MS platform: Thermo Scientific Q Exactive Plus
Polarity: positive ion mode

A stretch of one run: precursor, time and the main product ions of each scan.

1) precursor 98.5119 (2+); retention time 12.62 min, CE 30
72.9375:1000;57.9354:994;87.0041:792;113.9636:741;56.9428:537;131.9740:368;90.9477:330;81.0701:316;68.6687:293;116.9712:186;88.0041:173;55.9350:133;98.5119:122;79.0547:116;125.5372:91;53.3277:79

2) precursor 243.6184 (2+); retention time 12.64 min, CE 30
214.1000:1000;113.9636:778;223.1052:591;225.6075:517;131.9740:356;95.0855:331;234.6129:322;269.1902:304;105.0695:289;72.9375:287;214.6015:275;246.1215:270;81.0702:232;93.0697:219;205.0947:215;57.0705:212;159.1163:196;337.2528:192

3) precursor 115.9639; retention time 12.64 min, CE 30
68.6779:1000;97.4248:919;68.6817:782;88.2871:543;86.2693:529

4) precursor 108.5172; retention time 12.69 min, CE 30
68.3601:1000;97.4240:859;68.3565:734;68.0154:365;90.0332:344;50.1005:324

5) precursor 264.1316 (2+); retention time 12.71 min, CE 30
97.4228:1000;223.1051:768;225.6076:554;234.6136:495;113.9635:455;214.0996:429;107.0857:392;135.0804:343;210.0147:181;475.9648:178;181.1228:178;112.8375:174;164.8096:174;165.1920:174;79.3490:166;83.9906:164;162.8560:163;186.5707:162

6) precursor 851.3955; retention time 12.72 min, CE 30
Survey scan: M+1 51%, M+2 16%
437.1926:1000;438.1960:137;89.0596:11

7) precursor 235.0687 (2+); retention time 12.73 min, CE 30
135.0802:1000;107.0853:901;225.0206:237;207.0101:208;249.0201:133;144.9580:129;136.0835:96;209.0261:83;119.0854:73;108.0887:69;91.0541:61;105.0698:56;162.9687:55;248.0369:52;133.0646:52;132.9581:46;90.9475:44;109.0646:40

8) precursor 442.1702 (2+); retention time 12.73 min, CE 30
119.0854:1000;135.0802:743;241.0612:493;308.0979:211;107.0854:195;225.0207:124;469.1302:105;335.0571:105;207.0103:101;281.1381:96;241.5628:95;69.0339:89;353.0677:86;200.9842:83;144.9581:76;120.0887:75;249.0204:67;308.5995:63

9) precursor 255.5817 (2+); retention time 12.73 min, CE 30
135.0801:1000;107.0853:550;225.0206:159;207.0102:134;249.0203:130;136.0836:80;144.9581:71;119.0853:62;200.9840:51;108.0887:42;209.0262:42;248.0374:35;267.0309:35;162.9686:35;263.0362:34;261.0207:29;251.0366:29;91.0540:29

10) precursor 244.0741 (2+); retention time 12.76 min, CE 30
84.0810:1000;224.8980:536;74.0605:475;69.8802:340;77.8638:325;100.9855:306;226.1803:306;63.1992:304;115.9638:298;58.9399:294;59.5710:278;282.3465:277;53.8244:267;272.9090:262;50.0341:255;54.2070:240;55.6338:234

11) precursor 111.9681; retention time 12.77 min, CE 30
99.6525:1000

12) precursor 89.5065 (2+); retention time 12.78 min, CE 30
113.9636:1000;87.0041:723;131.9741:539;72.9375:258;98.5119:209;154.9901:147;108.9582:112;96.0092:101;77.9990:58;55.9350:51;115.9639:49;75.4964:39;87.5057:35;89.5067:30;110.0200:29;88.0042:27;116.9718:24;74.9979:22

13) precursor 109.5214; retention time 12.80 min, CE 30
68.7532:1000;97.4250:590;82.6585:311;51.6268:304;61.7939:299;50.4483:287;50.8989:281;55.5260:280;96.6122:265

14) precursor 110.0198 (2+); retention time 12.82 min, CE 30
97.4251:1000;219.4036:960;59.0327:861;107.5000:783;53.6550:770;77.4078:768;187.0184:764;96.5199:762;60.1397:746;77.7326:745;74.3764:740;136.8472:736;55.9230:704;58.6589:700;84.2474:686

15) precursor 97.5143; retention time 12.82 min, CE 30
72.9375:1000;56.9428:523;55.9350:413;90.9476:371;87.0040:267;57.9353:83;96.0092:68;86.0064:40;77.9990:36;55.0548:35

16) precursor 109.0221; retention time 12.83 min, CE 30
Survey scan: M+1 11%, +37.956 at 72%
97.4244:1000;67.8964:761;67.8924:756;52.0710:216;82.2786:208

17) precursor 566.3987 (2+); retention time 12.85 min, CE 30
117.0908:1000;89.0597:464;175.1327:316;133.0856:308;824.5556:215;87.0440:176;882.5976:166;177.1118:139;101.0595:135;766.5123:117;708.4741:104;940.6409:100;206.0571:100;110.0361:99;115.0750:86;825.5568:84;193.0493:77;233.1743:76

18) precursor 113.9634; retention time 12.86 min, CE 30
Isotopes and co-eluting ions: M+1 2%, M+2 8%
69.1577:1000;97.4254:715;55.2820:535

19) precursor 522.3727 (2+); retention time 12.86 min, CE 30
117.0909:1000;89.0597:386;175.1327:326;133.0859:247;736.5026:214;794.5441:194;101.0596:133;852.5817:130;233.1752:109;678.4614:104;87.0440:99;177.1125:86;115.0751:81;795.5428:63;118.0941:62;737.5090:59;853.5892:57;371.2260:53

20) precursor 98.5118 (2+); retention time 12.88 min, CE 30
57.9354:1000;72.9375:924;56.9427:638;113.9637:520;87.0040:507;68.2006:436;81.0700:348;90.9474:199;131.9740:161;55.9350:144;88.0041:134;116.9713:124;79.0545:111;121.1584:94;64.9901:86;58.7520:84;75.3060:81;119.4923:79

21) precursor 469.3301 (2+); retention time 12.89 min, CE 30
469.3314:1000;451.3204:203;117.0910:95;439.3223:67;189.1638:58;95.0854:50;135.1165:40;85.0284:40;175.1480:34;452.3209:33;109.1011:33;133.1013:32;175.1325:32;433.3110:32;107.0855:31;119.0857:31;101.0595:31;405.3180:29

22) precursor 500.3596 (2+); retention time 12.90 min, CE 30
117.0909:1000;89.0596:329;175.1326:286;133.0855:231;750.5229:182;101.0596:178;692.4777:162;233.1747:147;115.0752:146;87.0440:123;808.5671:110;177.1118:101;634.4350:90;327.2013:75;751.5223:74;97.4264:55;118.0944:52;97.4206:48

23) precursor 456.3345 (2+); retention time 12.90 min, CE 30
117.0909:1000;101.0597:382;175.1329:351;89.0598:210;662.4673:194;233.1743:139;68.0027:139;720.5098:130;133.0860:130;604.4227:108;102.0630:96;115.0752:90;239.1487:89;87.0440:82;99.0802:73;97.4223:71;663.4694:69;291.2164:64

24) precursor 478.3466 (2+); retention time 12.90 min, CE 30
117.0910:1000;175.1326:310;89.0599:237;706.4963:187;648.4526:159;133.0857:133;87.0442:115;233.1743:105;115.0754:102;283.1743:90;764.5319:89;68.3919:86;99.0804:71;177.1120:69;101.0598:61;291.2159:60;165.0911:58;97.4232:56

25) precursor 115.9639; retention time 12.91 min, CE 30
68.1529:1000;97.4257:568;68.1490:527;75.3825:272;56.5758:263;61.9859:256;112.7835:250;71.1899:245;66.9005:219

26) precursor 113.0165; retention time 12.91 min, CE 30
69.0022:1000;97.4224:741;56.2829:559;77.4791:532;59.1829:511;82.3904:455;74.2853:443;64.1474:442;75.5578:417

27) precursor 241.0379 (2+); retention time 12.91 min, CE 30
202.0092:1000;218.0223:823;222.0187:804;213.5169:559;229.5304:463;214.0195:431;67.9174:408;202.5120:384;210.5106:340;233.5271:305;241.0380:290;204.5117:275;193.0035:269;213.0136:250;218.5243:229;231.8988:214;222.5204:206;236.8785:194

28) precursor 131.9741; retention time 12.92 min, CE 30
88.0041:1000;97.0093:945;98.0070:346;89.0019:238;115.9639:237;100.0007:131

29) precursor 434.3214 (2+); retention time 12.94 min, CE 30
117.0909:1000;119.0853:632;120.0888:398;175.1331:348;68.4664:269;89.0596:255;417.2162:234;109.0757:209;233.1740:173;135.0803:166;676.4829:159;136.0835:153;618.4425:147;87.0440:144;177.1118:127;107.0855:122;126.1026:113;169.0264:109

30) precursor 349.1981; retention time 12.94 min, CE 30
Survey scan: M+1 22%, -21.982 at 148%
349.1982:1000;247.0888:23;107.0490:22;81.0703:18;270.1998:12

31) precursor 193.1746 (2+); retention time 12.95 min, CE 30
84.0809:1000;170.1720:819;57.0705:268;170.6737:203;71.0859:118;86.0965:93;190.6852:53;85.0842:52;92.0781:39;85.1013:39;154.1223:34;179.1770:32;283.2742:28;149.0235:27;241.2287:25;93.0859:25;69.0703:22;255.2427:21

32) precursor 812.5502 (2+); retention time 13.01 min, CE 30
357.2786:1000;411.1978:475;429.2083:282;358.2821:231;447.2190:218;803.4901:145;412.2010:113;785.4793:82;409.1815:78;821.5008:77;430.2117:59;804.4935:58;448.2222:54;215.1796:46;161.1324:46;201.1636:45;135.1166:43;275.2004:42

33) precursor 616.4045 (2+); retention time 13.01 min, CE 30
357.2786:1000;411.1977:528;429.2083:297;447.2192:242;358.2823:163;101.0596:151;803.4885:112;89.0596:109;409.1810:100;412.2010:82;133.0858:79;821.4980:71;117.0908:70;785.4803:69;110.0360:62;201.1637:58;161.1319:56;407.1649:54

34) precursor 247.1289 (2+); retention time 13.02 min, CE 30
235.6210:1000;81.0700:973;83.0856:892;95.0853:825;105.0697:616;107.0854:586;147.1166:582;119.0854:575;161.1323:570;247.1298:539;149.1324:512;93.0697:490;67.0547:424;207.5896:423;109.1009:423;133.1010:380;121.1010:375;55.0548:370

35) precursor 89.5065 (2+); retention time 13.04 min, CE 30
113.9635:1000;87.0040:712;131.9740:531;72.9375:275;98.5118:204;154.9900:151;108.9581:119;96.0091:91;115.9638:65;77.9989:60;55.9349:51;88.0041:37;75.4963:33;87.5055:32;110.0198:30;89.5066:28;116.9717:27;133.9742:26

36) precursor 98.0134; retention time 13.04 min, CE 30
72.9375:1000;56.9428:521;57.9353:412;90.9475:328;87.0041:282;55.9349:134;81.0700:77;70.0910:53;71.9295:52;55.0549:41;96.0091:37

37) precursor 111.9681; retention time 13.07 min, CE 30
89.2549:1000;70.6560:926;61.1685:840

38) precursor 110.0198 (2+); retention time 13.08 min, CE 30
97.4242:1000;206.0285:723;127.5881:632;60.5694:526;76.5907:518

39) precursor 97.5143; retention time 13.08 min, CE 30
72.9375:1000;56.9428:461;55.9350:385;90.9475:378;87.0040:271;67.9275:241;57.9355:98;55.0548:56;79.0545:41;70.0654:40;71.9407:35;71.0124:30

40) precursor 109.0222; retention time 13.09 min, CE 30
94.9152:1000;78.8948:963;87.4111:948;86.8703:946;84.7077:813

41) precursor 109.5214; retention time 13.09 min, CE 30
70.1078:1000;89.6586:708;90.8820:623

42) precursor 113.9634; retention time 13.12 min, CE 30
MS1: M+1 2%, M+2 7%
68.2834:1000;97.4244:564;75.7566:208;57.0776:200;65.2079:196

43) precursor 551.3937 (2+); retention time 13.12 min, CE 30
117.0908:1000;175.1328:320;89.0597:319;133.0858:222;87.0440:195;852.5861:177;794.5490:164;736.5040:149;101.0596:116;233.1747:115;910.6290:108;115.0755:96;177.1120:86;237.0750:76;193.0489:68;99.0803:68;853.5889:58;110.0364:57

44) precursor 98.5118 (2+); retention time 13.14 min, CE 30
72.9375:1000;57.9353:965;56.9428:570;113.9637:373;67.9483:353;90.9476:270;87.0041:251;131.9740:238;81.0700:196;116.9719:159;55.9349:138;148.2753:75;96.0093:73;115.9639:69;121.4605:68;155.9022:67;116.0666:66;97.0092:63

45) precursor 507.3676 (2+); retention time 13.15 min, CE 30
117.0908:1000;175.1326:307;706.4944:207;89.0596:206;764.5330:199;133.0857:176;87.0440:149;233.1749:134;822.5788:123;115.0750:110;648.4499:107;765.5359:79;99.0802:76;101.0594:72;283.1743:61;707.4946:57;97.4257:56;177.1119:49

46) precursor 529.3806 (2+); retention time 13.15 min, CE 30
117.0908:1000;175.1328:332;89.0597:262;256.2638:203;750.5219:188;808.5639:188;133.0857:165;233.1749:157;87.0440:157;101.0595:125;115.0754:124;692.4795:121;866.6063:106;327.2016:73;119.0854:72;751.5244:72;189.1636:65;634.4336:61

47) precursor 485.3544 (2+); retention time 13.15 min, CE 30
117.0909:1000;175.1326:316;89.0596:186;720.5082:162;133.0857:147;662.4663:139;87.0441:139;233.1752:118;115.0753:91;778.5450:75;101.0597:67;445.2040:66;118.0944:59;99.0804:58;721.5082:58;291.2169:55;239.1481:50;779.5502:41

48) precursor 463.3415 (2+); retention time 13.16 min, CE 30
117.0910:1000;175.1328:356;89.0597:199;676.4881:168;233.1750:150;331.0811:121;87.0443:114;99.0803:94;734.5249:85;118.0946:80;618.4385:79;195.1230:77;115.0753:73;133.0855:65;253.1637:61;291.2164:61;463.3434:59;69.0703:58

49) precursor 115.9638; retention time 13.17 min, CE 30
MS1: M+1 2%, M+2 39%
68.1472:1000;97.4262:536;97.4206:461;95.0637:247;67.6031:238;81.5361:230;57.4426:226;89.8980:225

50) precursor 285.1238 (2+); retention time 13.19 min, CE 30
95.0855:1000;81.0701:777;67.0547:642;333.1504:479;109.1011:421;164.9840:397;309.0267:394;93.0697:363;79.0546:304;121.1010:282;107.0856:250;234.9899:241;61.0290:229;206.9948:228;135.1169:225;83.0856:199;71.0861:198;97.0281:186

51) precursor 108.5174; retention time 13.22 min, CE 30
68.3110:1000;97.4248:589;100.9088:293;70.5342:281;52.0577:268;69.2416:255;66.9396:249;104.7408:245;54.5420:242;68.3169:242

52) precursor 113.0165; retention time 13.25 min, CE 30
69.8250:1000;69.8219:938;84.5859:907;77.1237:849;70.6257:755

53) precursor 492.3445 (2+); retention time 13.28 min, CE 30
101.0596:1000;117.0909:103;89.0596:93;133.0854:68;692.4792:60;175.1327:57;750.5203:55;102.0629:34;634.4354:27;177.1113:20;751.5159:20;635.4427:19;87.0441:19;327.2015:18;693.4868:17;159.1013:16;233.1744:16;617.4178:14

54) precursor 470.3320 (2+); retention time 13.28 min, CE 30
101.0596:1000;117.0908:111;89.0597:73;399.3163:57;102.0631:49;97.4238:48;648.4525:48;133.0857:46;175.1327:42;151.0756:41;706.4917:37;590.4092:34;417.3271:33;203.1065:30;233.1750:30;283.1750:26;159.1017:22;409.3118:22

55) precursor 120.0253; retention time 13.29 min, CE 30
68.7488:1000;97.4237:609;77.3400:323;82.4236:251;71.1397:246;116.2309:245

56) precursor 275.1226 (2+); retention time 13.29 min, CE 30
213.9561:1000;269.9823:457;226.9401:438;57.0705:375;71.0859:317;95.0854:283;188.9243:213;465.1687:195;244.9500:166;195.9451:164;85.1012:158;67.8759:157;109.1012:134;81.0701:130;88.0756:124;106.0861:96;67.0546:87;83.0856:80

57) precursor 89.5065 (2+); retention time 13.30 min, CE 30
113.9636:1000;87.0041:711;131.9741:537;72.9375:262;98.5119:196;154.9901:147;108.9583:113;96.0092:105;115.9639:70;77.9990:57;55.9350:49;87.5058:34;88.0042:33;75.4964:33;110.0200:31;97.0095:30;116.9717:28;133.9746:26

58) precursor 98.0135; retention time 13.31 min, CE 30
72.9375:1000;56.9428:627;57.9354:477;90.9476:291;87.0041:240;81.0700:175;55.9350:134;70.0656:48;76.0983:39

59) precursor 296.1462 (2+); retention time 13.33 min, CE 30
256.0029:1000;330.0402:599;57.0705:505;71.0860:483;95.0854:393;312.0294:378;275.6330:278;85.1013:269;240.0996:248;81.0701:232;104.1070:224;296.1469:219;83.0857:213;109.1012:190;86.0965:174;284.6384:163;274.0141:161;214.9402:153

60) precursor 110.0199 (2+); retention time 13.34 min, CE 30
139.6857:1000;70.6659:994;203.8836:897;79.8800:883;83.9308:833

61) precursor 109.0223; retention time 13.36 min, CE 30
97.4248:1000;70.9517:221;84.4245:210;74.2523:194;103.8517:178

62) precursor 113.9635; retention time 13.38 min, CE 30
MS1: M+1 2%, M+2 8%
68.0525:1000;97.4234:599;60.4115:153;58.6179:152;53.2318:139

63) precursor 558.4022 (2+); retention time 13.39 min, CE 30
117.0908:1000;175.1328:389;89.0597:337;87.0441:208;133.0857:202;808.5616:195;866.6019:167;233.1744:160;115.0751:133;750.5192:127;101.0596:104;924.6512:92;692.4756:75;809.5624:64;99.0803:61;327.2014:61;291.2155:60;177.1117:54

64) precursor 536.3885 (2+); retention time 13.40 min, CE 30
117.0909:1000;175.1327:341;89.0597:206;822.5791:174;764.5337:167;233.1744:138;87.0442:136;133.0856:127;115.0752:115;706.4933:111;880.6193:97;299.0612:65;765.5380:63;101.0597:62;99.0803:52;177.1111:51;648.4503:49;823.5779:48

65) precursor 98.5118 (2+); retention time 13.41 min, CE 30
72.9375:1000;57.9354:922;56.9428:563;113.9635:403;81.0702:297;90.9478:268;67.9390:267;87.0041:260;116.9717:218;79.0545:162;131.9739:115;55.9350:109;67.9351:101;97.0099:78;173.3212:66;121.7171:59;115.9641:59;146.5246:58

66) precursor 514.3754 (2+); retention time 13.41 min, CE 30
117.0909:1000;175.1329:374;89.0597:238;133.0858:183;233.1750:164;87.0442:161;778.5507:139;720.5100:139;115.0751:115;662.4700:109;836.5924:99;101.0597:77;239.1490:74;779.5518:59;177.1119:49;291.2162:47;99.0804:41;837.5931:38

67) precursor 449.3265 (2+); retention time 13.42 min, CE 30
89.0597:1000;133.0858:541;362.2221:538;71.0860:232;85.1013:222;177.1122:169;362.7239:164;370.7353:144;221.1383:114;87.0440:106;73.0288:99;740.4601:89;80.0546:87;102.0674:78;371.2368:67;124.0808:56;67.9752:53;243.1507:49

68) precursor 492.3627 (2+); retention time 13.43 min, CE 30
117.0909:1000;175.1328:424;89.0598:245;233.1743:215;87.0442:212;734.5268:172;133.0861:136;792.5674:125;115.0755:107;676.4878:102;331.0805:95;195.1224:83;99.0804:68;118.0943:61;291.2164:60;177.1123:60;253.1639:58;101.0597:56

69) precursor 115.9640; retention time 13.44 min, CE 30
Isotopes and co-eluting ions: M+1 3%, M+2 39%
97.4235:1000;68.4264:687;68.4226:584;92.0508:370;62.9017:341;50.1060:306

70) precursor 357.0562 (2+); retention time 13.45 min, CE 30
272.0031:1000;197.9958:586;323.5358:390;272.5047:281;294.0172:250;176.0007:229;250.0093:206;175.9826:199;325.0359:147;324.0374:130;193.0494:101;198.4975:92;207.0013:91;336.5436:89;344.0492:87;149.0233:83;249.5280:80;185.0059:78

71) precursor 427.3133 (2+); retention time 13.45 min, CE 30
89.0597:1000;340.2090:681;133.0857:528;71.0859:289;85.1013:280;340.7107:186;177.1119:185;85.0285:153;73.0288:114;348.7226:111;696.4371:109;221.1381:108;80.0547:96;87.0441:93;102.0675:91;199.1251:73;324.3254:69;410.3055:65

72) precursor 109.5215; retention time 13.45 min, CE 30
67.8295:1000;97.4241:615;51.0267:155;53.9044:127;77.3980:126;53.8486:116;64.1130:104

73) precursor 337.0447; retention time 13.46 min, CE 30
272.0032:1000;197.9960:705;175.9830:465;176.0009:314;294.0176:305;250.0094:211;149.0234:198;153.9878:196;184.9880:175;162.9935:168;324.0377:160;185.0064:125;193.0491:121;207.0016:121;126.0661:117;236.0128:109;273.0056:85;139.0739:81

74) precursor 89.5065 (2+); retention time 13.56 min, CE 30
113.9636:1000;87.0041:708;131.9741:541;72.9375:297;98.5120:199;154.9901:163;96.0092:122;108.9582:115;115.9638:70;77.9990:53;55.9350:50;75.4964:42;88.0041:40;97.0094:39;116.9718:33;110.0199:31;89.5067:30;86.5055:29
